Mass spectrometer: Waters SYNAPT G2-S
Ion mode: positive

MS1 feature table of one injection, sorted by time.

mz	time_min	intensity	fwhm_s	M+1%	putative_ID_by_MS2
359.131	2.47	4.1e3	29	-
199.096	2.47	3.8e3	20	-
407.132	2.53	8.0e4	34	-
130.066	2.53	5.4e4	16	-
326.195	2.53	1.7e4	20	-
425.176	2.53	5.0e3	32	-
169.065	2.53	4.9e3	24	-
325.126	2.53	4.3e3	41	-
395.131	2.53	4.1e3	37	-
141.070	2.53	4.0e3	20	-
197.116	2.53	3.8e3	20	-
339.104	2.53	3.4e3	12	-
302.195	2.61	1.5e5	17	15
391.098	2.61	2.5e4	17	-
269.135	2.61	1.4e4	17	-
316.211	2.61	1.0e4	17	-
353.082	2.61	6.2e3	20	-
309.130	2.61	3.5e3	41	-
225.109	2.67	4.0e5	17	-
187.075	2.67	3.8e4	17	-
461.140	2.67	3.4e4	17	22
239.089	2.67	2.5e4	13	-
149.096	2.67	1.9e4	17	-
381.116	2.67	1.9e4	17	-
146.060	2.67	1.7e4	17	-
459.125	2.67	1.1e4	20	-
196.094	2.67	1.1e4	17	-
285.110	2.67	9.2e3	13	-
423.126	2.67	8.2e3	17	-
173.059	2.67	7.1e3	25	-
161.060	2.67	6.9e3	25	-
167.107	2.67	6.9e3	17	-
367.135	2.67	6.6e3	17	-
107.086	2.67	6.1e3	17	-
145.065	2.67	5.4e3	17	-
205.085	2.67	5.3e3	22	-
115.055	2.67	4.6e3	20	-
121.102	2.67	4.4e3	17	-
235.131	2.67	3.8e3	17	-
131.086	2.67	3.8e3	33	-
260.090	2.67	3.6e3	22	-
365.120	2.67	3.5e3	22	-
328.211	2.75	1.1e5	17	15
211.144	2.75	6.4e4	22	-
369.150	2.75	2.1e4	17	-
401.083	2.75	2.1e4	12	21
157.065	2.75	9.5e3	17	-
425.140	2.75	9.0e3	22	-
334.091	2.75	8.7e3	17	-
207.063	2.75	7.9e3	20	-
174.055	2.75	4.0e3	17	-
373.145	2.75	3.9e3	25	-
139.075	2.75	3.6e3	17	-
319.125	2.81	3.7e4	24	-
303.085	2.81	1.7e4	29	-
330.226	2.81	1.4e4	29	-
288.084	2.81	9.6e3	17	-
297.144	2.81	9.2e3	29	-
479.117	2.81	7.8e3	24	-
387.125	2.81	6.7e3	20	-
260.185	2.81	6.1e3	17	-
333.135	2.81	5.8e3	42	-
263.089	2.81	3.7e3	32	-
374.084	2.89	1.1e5	15	16
130.065	2.89	7.5e4	15	9
235.169	2.89	6.5e4	15	15
451.193	2.89	3.3e4	15	20
176.071	2.89	3.2e4	20	-
201.055	2.89	2.4e4	15	-
344.206	2.89	2.2e4	24	18
177.127	2.89	2.0e4	15	-
233.081	2.89	1.5e4	20	-
429.210	2.89	1.2e4	20	-
237.073	2.89	1.2e4	49	-
253.179	2.89	9.5e3	24	-
437.142	2.89	7.7e3	24	-
217.158	2.89	6.0e3	37	-
426.141	2.89	5.0e3	29	-
471.219	2.89	4.8e3	32	-
311.146	2.89	4.6e3	53	-
109.065	2.89	4.0e3	25	-
285.184	2.94	6.2e4	24	-	C19H25O2+
167.070	2.94	1.1e4	20	-
249.073	2.94	6.6e3	20	-
229.121	2.94	6.3e3	44	-
239.125	2.94	5.5e3	17	-
307.115	2.94	5.2e3	20	-
249.110	2.94	4.3e3	62	-
183.101	2.94	3.8e3	25	-
383.130	3.00	1.2e4	45	-
397.109	3.00	9.6e3	15	-
501.099	3.00	9.2e3	12	-
423.127	3.00	7.3e3	15	-
221.078	3.00	6.3e3	20	-
279.131	3.08	1.3e5	12	-
257.149	3.08	7.8e4	15	-
399.125	3.08	2.2e4	17	18
230.077	3.08	1.2e4	20	-
305.110	3.08	1.2e4	17	-
223.094	3.08	1.1e4	25	11
240.123	3.08	9.9e3	17	-
265.105	3.08	8.5e3	29	-
227.125	3.08	6.9e3	17	-
407.095	3.08	4.9e3	17	-
111.081	3.08	4.4e3	24	-
371.167	3.08	4.0e3	29	-
453.208	3.08	3.6e3	32	26
316.211	3.14	4.7e4	21	-
239.089	3.14	2.3e4	17	-
209.079	3.14	1.3e4	20	-
123.081	3.14	1.0e4	20	-
151.075	3.14	7.0e3	17	-
238.144	3.14	5.8e3	20	-
207.100	3.14	5.6e3	37	-
264.121	3.14	5.5e3	20	-
427.156	3.14	4.5e3	33	-
304.155	3.22	7.6e3	28	-
191.070	3.28	6.9e4	20	-	C11H11O3+
171.044	3.28	8.8e3	21	-
425.140	3.28	7.6e3	28	-
163.075	3.28	7.6e3	17	-
209.115	3.28	4.7e3	65	-
463.156	3.36	2.6e4	15	20
291.131	3.36	1.2e4	20	-
247.133	3.36	1.0e4	15	-
387.161	3.36	9.3e3	20	-
229.122	3.36	8.6e3	15	-
269.149	3.36	6.7e3	12	-
187.112	3.36	4.3e3	24	-
407.130	3.36	4.1e3	28	-
272.185	3.42	1.1e5	17	-
330.227	3.42	5.3e4	17	17
304.211	3.42	5.3e4	20	-
345.151	3.42	4.1e4	20	17
130.066	3.42	8.7e3	17	-
118.065	3.42	6.7e3	17	-
199.076	3.42	3.4e3	20	-
284.185	3.48	1.3e5	15	15
225.111	3.48	8.0e3	15	-
473.197	3.48	6.7e3	24	-
277.104	3.48	4.9e3	37	-
157.065	3.56	1.4e5	13	-
385.145	3.56	1.1e4	28	-
217.122	3.56	9.8e3	13	-
409.146	3.56	4.9e3	17	27
128.062	3.56	4.1e3	17	-
293.136	3.56	3.6e3	37	-
239.126	3.56	3.4e3	24	-
135.044	3.56	3.2e3	28	13
346.221	3.62	2.9e4	13	17
221.078	3.62	2.1e4	13	-
181.086	3.62	1.6e4	13	-
411.198	3.62	9.1e3	12	-
330.136	3.62	8.3e3	20	-
135.081	3.62	8.0e3	13	-
295.187	3.62	5.5e3	17	-
243.061	3.62	4.3e3	17	-
469.178	3.62	3.3e3	25	-
332.242	3.69	3.4e4	17	19
130.050	3.69	1.2e4	17	-
462.232	3.69	8.4e3	20	28
129.067	3.69	6.5e3	17	-
147.077	3.69	5.2e3	21	-
197.060	3.69	3.2e3	12	-
342.227	3.75	7.7e4	37	-
115.055	3.75	1.2e4	17	-
272.185	3.75	3.8e3	20	-
316.211	3.75	3.7e3	28	-
483.145	3.83	2.6e4	12	21
302.195	3.83	2.5e4	12	15
267.121	3.83	1.7e4	15	-
307.114	3.83	4.3e3	12	-
199.021	3.83	3.5e3	15	-
151.075	3.83	3.4e3	15	-
307.151	3.83	3.3e3	32	-
130.065	3.89	1.1e4	12	-
207.101	3.89	5.2e3	17	-
358.221	3.89	4.0e3	48	-
383.129	3.95	4.7e4	15	16
273.075	3.95	3.4e4	28	-
481.130	3.95	1.2e4	12	-
223.096	3.95	4.8e3	15	-
165.055	3.95	4.7e3	20	-
387.160	3.95	4.6e3	15	-
449.140	4.03	2.9e4	28	-
233.116	4.03	1.0e4	20	-
251.125	4.03	6.1e3	17	-
185.115	4.03	4.7e3	17	-
137.060	4.03	4.3e3	25	-
354.226	4.09	8.6e3	20	-
425.142	4.09	7.1e3	13	17
199.181	4.09	5.2e3	16	-
265.104	4.22	6.8e3	32	-
471.182	4.22	5.8e3	16	-
369.151	4.30	3.3e4	20	21
211.094	4.30	6.5e3	12	-
233.076	4.30	3.7e3	12	-
157.065	4.36	2.4e5	12	-
215.106	4.36	1.2e4	12	-
128.062	4.36	7.9e3	12	-
473.198	4.36	3.4e3	17	-
397.146	4.42	6.4e3	24	-
180.101	4.42	3.4e3	28	-
130.066	4.50	3.9e4	20	-
328.211	4.50	1.6e4	17	19
315.128	4.50	1.4e4	13	-
267.120	4.50	6.8e3	20	-
293.146	4.56	1.3e6	13	12
369.151	4.56	6.9e5	12	15
271.165	4.56	5.1e5	13	-
130.050	4.56	1.0e5	13	5
311.148	4.56	6.7e4	12	-
254.138	4.56	6.6e4	13	-
129.066	4.56	4.9e4	13	-
125.096	4.56	3.4e4	17	-
309.119	4.56	3.0e4	13	-
385.124	4.56	2.5e4	24	-
135.117	4.56	1.9e4	12	-
265.143	4.56	1.8e4	21	-
253.154	4.56	1.4e4	13	-
107.086	4.56	1.3e4	17	-
193.120	4.56	1.1e4	12	-
247.132	4.56	1.0e4	17	-
153.127	4.56	9.3e3	12	-
391.133	4.56	8.2e3	12	-
283.153	4.56	7.3e3	17	-
273.170	4.56	6.6e3	13	-
429.172	4.64	7.1e4	21	20
269.135	4.64	1.3e4	21	-
149.133	4.64	7.4e3	13	-
197.081	4.64	6.4e3	21	-
253.142	4.64	6.1e3	28	-
223.072	4.64	4.6e3	17	-
409.182	4.64	4.1e3	21	-
469.203	4.64	3.2e3	17	-
203.110	4.70	1.4e4	17	-
285.184	4.78	1.9e4	12	-	C19H25O2+
235.132	4.78	4.0e3	28	-
303.195	4.78	3.5e3	15	-
369.151	4.83	2.6e5	12	15
311.148	4.83	1.9e4	12	-
330.227	4.83	1.7e4	12	-
193.062	4.83	1.3e4	20	-
293.138	4.83	1.3e4	20	14
286.200	4.83	1.2e4	20	17
385.123	4.83	1.2e4	15	-
391.133	4.83	1.2e4	12	-
135.117	4.83	7.4e3	12	-
153.128	4.83	4.6e3	20	-
291.120	4.83	4.0e3	16	-
275.126	4.83	3.8e3	33	-
328.211	4.89	1.5e4	20	-
445.146	4.97	1.5e5	13	20
187.076	4.97	8.1e4	13	-
197.096	4.97	2.9e4	13	-	C14H13O+
247.132	4.97	2.8e4	16	17	C15H19O3+
479.117	4.97	1.7e4	8	26
157.065	4.97	1.4e4	13	-
229.122	4.97	1.2e4	16	-
461.117	4.97	1.1e4	13	-
169.101	4.97	6.2e3	12	-
121.065	4.97	5.8e3	20	-
330.227	5.11	1.6e5	16	-
449.176	5.11	1.4e4	13	-
151.075	5.11	5.2e3	13	-
303.086	5.17	3.6e5	12	15
501.099	5.17	8.2e4	12	22
267.120	5.17	5.9e4	16	13
369.151	5.17	2.1e4	16	20
325.068	5.17	1.9e4	12	-
177.055	5.17	1.2e4	20	-
153.019	5.17	1.1e4	20	-
517.071	5.17	8.0e3	25	15
461.107	5.17	7.8e3	12	28
209.117	5.17	7.5e3	20	-
532.028	5.17	7.0e3	20	-
179.034	5.17	4.0e3	20	-
199.021	5.17	3.9e3	20	-
443.096	5.17	3.8e3	20	-
385.146	5.17	3.7e3	25	-
523.080	5.17	3.6e3	23	-
245.117	5.17	3.4e3	16	-
181.086	5.25	3.3e3	23	-
450.175	5.36	1.1e5	16	-	C22H28NO9+
286.201	5.44	2.7e6	13	14	C15H28NO4+
227.128	5.44	8.5e4	13	-
308.183	5.44	1.8e4	16	-
249.110	5.44	1.7e4	13	-
125.097	5.44	3.8e3	13	-
429.171	5.44	3.4e3	16	-
180.102	5.44	3.3e3	16	-
445.145	5.50	5.9e3	21	-
223.095	5.58	3.6e3	24	-
463.156	5.63	1.7e5	20	19	C21H28NaO10+
443.130	5.63	1.1e5	17	20
151.076	5.63	6.8e4	17	-
187.076	5.63	6.1e4	17	-
330.227	5.63	4.0e4	13	-
247.133	5.63	2.5e4	20	-
245.117	5.63	2.3e4	25	-
144.057	5.63	4.8e3	25	-
407.130	5.63	4.0e3	25	-
401.177	5.71	3.8e3	20	-
425.141	5.71	3.4e3	20	20
286.201	5.83	6.9e4	15	16
371.167	5.83	7.7e3	15	-
328.212	5.91	7.6e4	12	17
267.122	5.91	4.5e4	20	-
125.097	5.91	1.7e4	17	-
207.101	5.91	9.7e3	17	-
187.075	5.91	8.7e3	17	-
249.111	5.91	7.0e3	17	-
185.096	5.91	4.0e3	41	-
231.101	5.91	3.8e3	32	-
486.232	5.91	3.5e3	17	-
369.151	5.97	1.5e4	29	-
501.229	5.97	6.4e3	29	-
237.185	5.97	4.5e3	12	-
288.217	6.05	8.6e4	22	15
469.203	6.05	7.7e4	17	-
450.175	6.05	4.2e4	25	24
411.162	6.05	1.2e4	25	-
298.201	6.05	1.2e4	17	-
305.098	6.05	1.2e4	36	-
295.205	6.05	1.0e4	24	-
235.169	6.05	8.3e3	20	-
467.188	6.05	6.8e3	17	-
411.199	6.05	6.2e3	17	-
489.246	6.05	5.9e3	24	-
229.142	6.05	5.4e3	25	-
385.146	6.05	5.1e3	37	-
223.096	6.05	4.1e3	24	-
217.122	6.05	4.1e3	37	-
437.081	6.05	3.4e3	34	-
330.227	6.11	2.9e5	13	16	C17H32NO5+
372.237	6.11	1.3e4	13	-
247.133	6.11	6.0e3	17	-
435.161	6.11	5.4e3	21	-
247.095	6.11	5.1e3	41	-
201.128	6.11	4.8e3	25	-
499.213	6.11	4.1e3	17	-
165.091	6.11	3.8e3	34	-
171.081	6.19	6.8e5	16	11
375.106	6.19	6.3e5	12	17
415.099	6.19	4.9e5	21	18
313.219	6.19	4.9e5	16	-
807.207	6.19	4.1e5	12	36
199.075	6.19	1.6e5	12	-	C13H11O2+
308.185	6.19	6.0e4	16	-
253.143	6.19	5.6e4	16	-
229.086	6.19	5.6e4	24	-
128.062	6.19	4.5e4	16	13
392.109	6.19	4.2e4	16	-
397.088	6.19	3.6e4	24	19
213.091	6.19	2.9e4	24	-
311.091	6.19	2.4e4	24	-
357.096	6.19	2.1e4	24	-
185.060	6.19	1.8e4	25	-
123.117	6.19	1.3e4	16	-
455.187	6.19	1.2e4	16	13
329.101	6.19	1.0e4	29	-
198.067	6.19	5.7e3	24	-
165.070	6.19	4.7e3	16	-
445.145	6.19	4.5e3	21	-
168.081	6.19	4.3e3	24	-
141.070	6.19	3.7e3	24	-
216.036	6.19	3.4e3	16	-
259.095	6.19	3.3e3	21	-
310.201	6.25	3.9e6	26	17	C17H28NO4+
464.190	6.25	1.2e5	21	22	C23H30NO9+
251.127	6.25	1.0e5	17	-
145.065	6.25	7.3e4	17	-
239.068	6.25	4.4e4	12	-
217.086	6.25	4.0e4	21	15
431.072	6.25	3.2e4	21	18
149.096	6.25	1.6e4	26	-
115.054	6.25	1.5e4	17	-
131.086	6.25	1.2e4	17	-
255.211	6.25	1.0e4	17	-
217.159	6.25	1.0e4	21	-
117.070	6.25	7.0e3	17	-
410.144	6.25	6.5e3	21	-
507.256	6.25	6.3e3	17	-
486.172	6.25	5.7e3	29	-
105.070	6.25	5.6e3	29	-
144.102	6.25	5.3e3	29	-
349.236	6.25	4.5e3	26	-
107.086	6.25	3.9e3	45	-
300.217	6.31	2.9e5	12	18
457.203	6.31	1.8e5	12	-
455.224	6.31	4.7e4	12	-
223.169	6.31	2.2e4	16	-
374.253	6.31	2.1e4	17	-
205.159	6.31	1.1e4	21	-
297.221	6.31	8.8e3	21	-
281.172	6.31	8.7e3	24	-
318.210	6.31	8.4e3	17	-
525.267	6.31	7.2e3	24	-
203.179	6.31	6.2e3	21	-
360.273	6.31	6.2e3	25	-
